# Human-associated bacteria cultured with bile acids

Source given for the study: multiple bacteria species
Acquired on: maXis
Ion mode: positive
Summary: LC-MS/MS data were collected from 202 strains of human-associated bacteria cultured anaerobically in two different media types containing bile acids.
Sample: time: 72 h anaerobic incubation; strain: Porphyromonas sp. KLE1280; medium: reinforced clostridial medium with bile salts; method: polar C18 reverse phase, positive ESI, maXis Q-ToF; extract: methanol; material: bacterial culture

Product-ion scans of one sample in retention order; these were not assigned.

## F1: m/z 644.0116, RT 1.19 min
- TOP (> 70 %): 310.131
- HIGH (30–70 %): 487.216
- MID (10–30 %): 110.072	203.107	272.129	356.207	456.218	464.157	470.186	509.694

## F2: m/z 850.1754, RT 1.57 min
- TOP (> 70 %): 229.155
- MID (10–30 %): 230.159	231.171
- LOW (≤ 10 %): 86.097	232.173	622.030	644.005

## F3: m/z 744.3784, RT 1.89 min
- TOP (> 70 %): 690.341
- HIGH (30–70 %): 215.142	324.194	446.197	660.332	661.332	672.336	691.341	744.373
- MID (10–30 %): 622.028

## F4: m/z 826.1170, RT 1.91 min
- TOP (> 70 %): 622.030
- HIGH (30–70 %): 188.071
- MID (10–30 %): 205.098	623.033
- LOW (≤ 10 %): 146.061	189.076	624.033

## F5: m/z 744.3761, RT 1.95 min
- TOP (> 70 %): 690.341
- HIGH (30–70 %): 418.213	430.207	446.201	458.206	476.221	660.341	691.349	726.373	744.382

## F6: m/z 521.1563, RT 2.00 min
- TOP (> 70 %): 146.027
- HIGH (30–70 %): 259.094
- MID (10–30 %): 147.031	188.072	219.060	230.143	244.129	244.165	245.059	246.061

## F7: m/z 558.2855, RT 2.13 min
- TOP (> 70 %): 171.077
- HIGH (30–70 %): 147.077	247.112	284.165	430.230
- MID (10–30 %): 86.062	169.098	189.087	256.159	260.156

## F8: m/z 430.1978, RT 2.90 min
- TOP (> 70 %): 380.664
- HIGH (30–70 %): 381.165	430.197
- MID (10–30 %): 310.159	310.662	423.194
- LOW (≤ 10 %): 188.072	382.169	383.200	407.195

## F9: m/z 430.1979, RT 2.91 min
- TOP (> 70 %): 380.664
- HIGH (30–70 %): 381.166	430.197
- MID (10–30 %): 261.124	310.161	316.146	330.138	381.665
- LOW (≤ 10 %): 86.096	407.193

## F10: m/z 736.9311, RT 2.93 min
- TOP (> 70 %): 213.125
- MID (10–30 %): 214.129	638.354
- LOW (≤ 10 %): 86.097	155.083	197.127	200.139	399.190	468.261	620.329

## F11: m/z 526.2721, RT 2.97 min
- TOP (> 70 %): 229.156
- MID (10–30 %): 155.080	216.122	230.159	245.129	313.158	343.167	361.176	371.160	399.204

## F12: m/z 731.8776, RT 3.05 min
- TOP (> 70 %): 230.115
- MID (10–30 %): 120.080	213.123	229.154	337.223	360.196	365.219	408.208	594.281
- LOW (≤ 10 %): 214.121

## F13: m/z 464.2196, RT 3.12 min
- TOP (> 70 %): 407.676
- HIGH (30–70 %): 408.176	464.218
- MID (10–30 %): 136.076	336.651	358.151	408.680
- LOW (≤ 10 %): 186.922	407.185	441.219

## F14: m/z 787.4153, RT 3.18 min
- TOP (> 70 %): 245.113
- HIGH (30–70 %): 230.115	331.161
- MID (10–30 %): 197.127	246.119	296.203	590.329	622.840	626.375	664.364

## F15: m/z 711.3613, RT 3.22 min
- TOP (> 70 %): 428.212
- HIGH (30–70 %): 331.160	429.217
- MID (10–30 %): 189.089	278.150	323.179	411.188	599.313	673.341	698.381

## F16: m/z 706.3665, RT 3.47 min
- TOP (> 70 %): 230.113
- HIGH (30–70 %): 594.326	622.037	644.015
- MID (10–30 %): 312.154	365.217	384.236	411.230	609.351	704.385

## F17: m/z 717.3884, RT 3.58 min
- TOP (> 70 %): 245.118	508.280
- HIGH (30–70 %): 409.213	583.337
- MID (10–30 %): 200.139	229.155	343.189	381.223	455.263	480.290

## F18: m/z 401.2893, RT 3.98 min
- TOP (> 70 %): 401.288
- MID (10–30 %): 115.958	133.969	157.009	158.090	232.115	259.862	317.082	337.934	354.052

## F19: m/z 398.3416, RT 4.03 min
- TOP (> 70 %): 398.345
- MID (10–30 %): 112.994	133.971
- LOW (≤ 10 %): 117.957	128.953	167.035	215.046	226.921	305.960	396.331

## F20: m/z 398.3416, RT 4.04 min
- TOP (> 70 %): 398.345
- MID (10–30 %): 115.960
- LOW (≤ 10 %): 114.966	240.988	246.959	280.895	291.940	299.237	342.045	351.254

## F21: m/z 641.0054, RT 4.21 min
- TOP (> 70 %): 136.081	226.952
- HIGH (30–70 %): 183.147	249.069	427.009	440.847	493.973	542.030	544.895	602.025

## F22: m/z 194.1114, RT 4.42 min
- TOP (> 70 %): 135.044
- HIGH (30–70 %): 107.051
- MID (10–30 %): 112.988	194.115
- LOW (≤ 10 %): 91.053	101.949	107.958	123.088	136.051	192.183

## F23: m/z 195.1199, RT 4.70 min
- TOP (> 70 %): 107.049	135.044
- MID (10–30 %): 79.052	98.061
- LOW (≤ 10 %): 97.968	108.053	121.105	138.053	154.946	168.143

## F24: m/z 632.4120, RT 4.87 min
- TOP (> 70 %): 355.264
- HIGH (30–70 %): 465.253
- MID (10–30 %): 356.268	373.274	447.242
- LOW (≤ 10 %): 357.269	374.277	431.278	466.256	483.263

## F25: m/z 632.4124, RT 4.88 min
- TOP (> 70 %): 355.263
- MID (10–30 %): 356.268	373.275	431.278	447.242	465.254
- LOW (≤ 10 %): 374.275	448.245	466.254	483.263

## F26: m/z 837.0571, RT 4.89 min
- TOP (> 70 %): 431.277
- MID (10–30 %): 432.281
- LOW (≤ 10 %): 355.264	373.275	426.322	433.283	449.288

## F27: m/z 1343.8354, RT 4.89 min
- TOP (> 70 %): 839.565
- HIGH (30–70 %): 840.568
- MID (10–30 %): 431.278	841.570
- LOW (≤ 10 %): 432.282	449.289	842.571

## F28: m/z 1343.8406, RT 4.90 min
- TOP (> 70 %): 839.565
- HIGH (30–70 %): 840.567
- MID (10–30 %): 431.277	841.573
- LOW (≤ 10 %): 432.280	449.290	842.577

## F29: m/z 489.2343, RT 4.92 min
- TOP (> 70 %): 447.243	465.249
- HIGH (30–70 %): 431.279	453.264
- MID (10–30 %): 80.947	179.041	411.222	456.247	466.254	483.272

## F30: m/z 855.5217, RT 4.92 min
- TOP (> 70 %): 855.526
- HIGH (30–70 %): 465.256
- MID (10–30 %): 447.248	483.267
- LOW (≤ 10 %): 397.741	432.288	448.243	453.269	466.743	741.432
